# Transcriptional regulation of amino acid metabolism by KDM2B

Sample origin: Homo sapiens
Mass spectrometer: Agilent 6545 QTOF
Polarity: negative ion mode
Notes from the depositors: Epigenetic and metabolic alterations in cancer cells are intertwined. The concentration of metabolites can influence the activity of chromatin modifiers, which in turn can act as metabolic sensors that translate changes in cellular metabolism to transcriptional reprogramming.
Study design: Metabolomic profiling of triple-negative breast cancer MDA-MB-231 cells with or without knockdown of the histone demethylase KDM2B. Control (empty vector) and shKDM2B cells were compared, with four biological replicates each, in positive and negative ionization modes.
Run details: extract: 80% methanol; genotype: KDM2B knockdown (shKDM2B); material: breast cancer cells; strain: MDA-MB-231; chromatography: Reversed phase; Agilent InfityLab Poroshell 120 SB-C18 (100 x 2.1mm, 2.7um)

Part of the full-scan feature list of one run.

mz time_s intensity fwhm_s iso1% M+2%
338.7856 71 2.2e6 3 - -
394.7471 71 2.2e6 3 - -
160.9143 71 2.2e6 5 - -
334.7908 71 2.0e6 3 - -
454.7023 71 1.9e6 3 - -
284.7746 71 1.8e6 5 - -
452.7059 71 1.7e6 3 - -
410.7418 71 1.6e6 7 - -
396.7442 71 1.6e6 3 - -
512.6629 71 1.4e6 3 - -
162.9114 71 1.4e6 5 - -
570.6206 71 1.3e6 3 - -
510.6647 71 1.3e6 3 - -
286.7724 71 1.3e6 4 - -
392.7514 71 1.2e6 3 - -
468.7008 71 1.2e6 7 - -
110.8975 71 1.2e6 7 - -
222.8676 71 1.1e6 3 - -
412.7381 71 1.1e6 6 - -
470.6977 71 1.1e6 6 - -
282.7775 71 1.0e6 5 - -
568.6239 71 1.0e6 3 - -
346.8173 71 9.4e5 5 - -
576.5651 71 9.3e5 4 - -
618.5510 71 9.2e5 4 25 -
344.7301 71 9.0e5 3 - -
508.6692 71 8.9e5 3 - -
408.7451 71 8.8e5 6 - -
544.6258 71 8.4e5 4 - -
518.6071 71 7.8e5 4 - -
498.6389 71 7.4e5 4 - -
644.5751 71 7.3e5 6 - -
400.6923 71 7.1e5 5 - -
460.6477 71 6.9e5 4 - -
458.6510 71 6.5e5 3 - -
588.6119 71 6.4e5 3 - -
224.8187 71 6.2e5 5 - -
628.5802 71 6.0e5 3 - -
515.6447 71 5.8e5 5 - -
642.5779 71 5.5e5 6 28 -
516.6110 71 5.3e5 3 - -
530.6535 71 5.3e5 3 - -
472.6946 71 5.2e5 3 - -
574.5682 71 5.2e5 4 - -
626.5822 71 4.9e5 3 - -
602.5856 71 4.9e5 6 - -
630.5774 71 4.8e5 3 - -
464.7326 71 4.7e5 7 - -
466.7042 71 4.6e5 5 - -
380.7410 71 4.6e5 4 - -
348.8132 71 4.4e5 3 - -
268.8014 72 1.7e7 5 - -
150.8855 72 1.3e7 5 - -
152.8824 72 1.2e7 5 - -
266.8040 72 1.1e7 5 - -
270.7980 72 1.1e7 4 - -
210.8416 72 9.5e6 5 - -
208.8444 72 7.3e6 5 - -
326.7595 72 5.9e6 5 - -
328.7568 72 5.5e6 3 - -
384.7178 72 3.8e6 4 - -
386.7153 72 3.6e6 3 - -
444.6740 72 3.6e6 4 - -
502.6336 72 3.1e6 4 - -
324.7623 72 3.1e6 5 - -
560.5918 72 3.0e6 4 - -
442.6774 72 2.7e6 4 - -
500.6356 72 2.3e6 4 - -
562.5893 72 2.2e6 4 - -
504.6304 72 2.1e6 3 - -
446.6709 72 1.9e6 3 - -
558.5953 72 1.7e6 4 18 -
382.7215 72 1.6e6 5 - -
564.5855 72 1.4e6 3 - -
620.5477 72 1.2e6 3 - -
526.6587 72 1.1e6 6 43 95
440.6794 72 1.0e6 4 - -
586.6153 72 1.0e6 6 - -
448.7156 72 1.0e6 4 - -
342.7339 72 9.8e5 5 - -
796.4192 72 9.1e5 4 - -
578.5630 72 8.9e5 4 - -
486.6657 72 8.8e5 5 - -
397.7304 72 8.8e5 6 - -
794.4243 72 8.8e5 4 - -
792.4270 72 8.7e5 3 - -
485.6671 72 8.2e5 5 - -
398.7292 72 8.0e5 3 - -
402.6892 72 7.2e5 4 - -
678.5029 72 7.1e5 4 - -
226.8159 72 6.9e5 6 - -
545.6228 72 6.7e5 4 - -
676.5080 72 6.6e5 3 - -
573.6030 72 6.4e5 5 - -
487.6636 72 5.7e5 5 46 -
484.6682 72 5.6e5 5 - -
616.5525 72 5.6e5 3 - -
646.5710 72 5.4e5 5 - -
520.6041 72 5.3e5 3 - -
798.4171 72 5.0e5 3 - -
543.6261 72 5.0e5 5 - -
546.6234 72 4.9e5 2 - -
462.6449 72 4.8e5 3 - -
455.6895 72 4.8e5 6 - -
513.6469 72 4.7e5 4 - -
603.5817 72 4.6e5 4 - -
680.5021 72 4.4e5 3 - -
427.7076 72 4.4e5 3 - -
506.6745 72 1.1e6 6 - -
622.5913 72 5.6e5 6 - -
368.7501 72 5.1e5 5 - -
369.7487 72 4.6e5 5 - -
272.8425 73 8.0e6 5 - -
330.8016 73 5.1e6 5 - -
388.7593 73 4.5e6 5 - -
450.7592 73 1.6e6 3 - -
203.0196 73 1.4e6 4 - -
260.9787 73 1.3e6 4 - -
181.0376 73 1.3e6 3 - -
283.9451 73 1.1e6 3 - -
181.9649 73 1.1e6 4 - -
262.9763 73 8.5e5 3 - -
346.7750 73 6.7e5 3 - -
320.9344 73 6.4e5 3 - -
318.9380 73 6.1e5 3 - -
393.9079 73 5.8e5 3 - -
275.9942 73 5.7e5 3 - -
280.8743 73 5.6e5 3 - -
288.8167 73 5.1e5 3 - -
335.9499 73 5.0e5 3 - -
391.9117 73 5.0e5 3 - -
401.8589 73 5.0e5 3 - -
205.0167 73 4.9e5 5 - -
436.8516 73 4.5e5 3 - -
333.9528 73 4.5e5 4 - -
215.0323 74 9.1e7 5 7 33
156.9242 74 1.2e7 6 - -
212.8861 74 1.2e7 6 - -
145.0606 74 1.2e7 4 - -
204.0037 74 4.8e6 4 - -
124.0061 74 3.3e6 4 - -
334.8430 74 2.8e6 5 - -
392.8018 74 2.5e6 4 - -
250.8605 74 2.3e6 5 - -
126.9037 74 2.2e6 5 - -
248.8629 74 2.1e6 5 - -
225.9855 74 2.0e6 4 - -
168.0420 74 1.8e6 4 - -
206.0009 74 1.5e6 5 - -
132.0290 74 1.4e6 4 - -
136.9164 74 1.4e6 5 - -
220.0318 74 9.9e5 4 - -
261.9632 74 8.6e5 4 - -
345.9446 74 7.4e5 3 - -
395.9531 74 6.8e5 2 - -
227.9828 74 6.8e5 3 - -
512.7598 74 6.5e5 5 - -
219.0444 74 6.2e5 3 - -
403.9037 74 6.2e5 3 - -
265.0210 74 5.8e5 3 - -
381.9219 74 5.5e5 4 - -
263.9602 74 5.5e5 5 - -
285.9417 74 5.4e5 4 - -
380.9379 74 5.3e5 3 - -
570.7201 74 5.3e5 5 - -
187.0369 74 5.0e5 5 - -
245.0430 74 4.9e5 6 - -
405.9006 74 4.9e5 3 - -
183.0348 74 4.4e5 3 - -
146.0446 74 3.5e7 4 5 1
154.9269 74 3.5e7 6 - -
132.9449 74 2.1e7 5 - -
274.8871 74 8.1e6 5 - -
134.9420 74 7.4e6 3 - -
332.8455 74 4.5e6 5 - -
266.0049 74 4.1e6 3 6 -
394.8458 74 3.1e6 5 - -
277.0332 74 2.8e6 4 - -
276.8838 74 2.5e6 5 - -
128.0340 74 1.3e6 5 - -
385.9643 74 1.3e6 4 - -
102.0546 74 1.2e6 4 - -
363.9822 74 1.2e6 3 - -
310.8641 74 1.2e6 5 - -
280.0358 74 1.2e6 3 - -
396.8421 74 1.1e6 5 - -
454.8016 74 9.1e5 5 - -
514.8050 74 9.1e5 5 - -
323.9629 74 8.9e5 4 - -
287.9865 74 8.7e5 3 - -
118.0496 74 8.5e5 7 - -
292.0725 74 8.4e5 4 - -
170.9009 74 7.8e5 5 - -
312.8608 74 7.8e5 5 - -
243.0382 74 6.7e5 4 - -
443.9216 74 6.3e5 3 - -
454.9501 74 5.2e5 4 - -
392.9498 74 5.0e5 4 - -
572.7627 74 4.7e5 4 - -
505.9224 74 4.5e5 3 - -
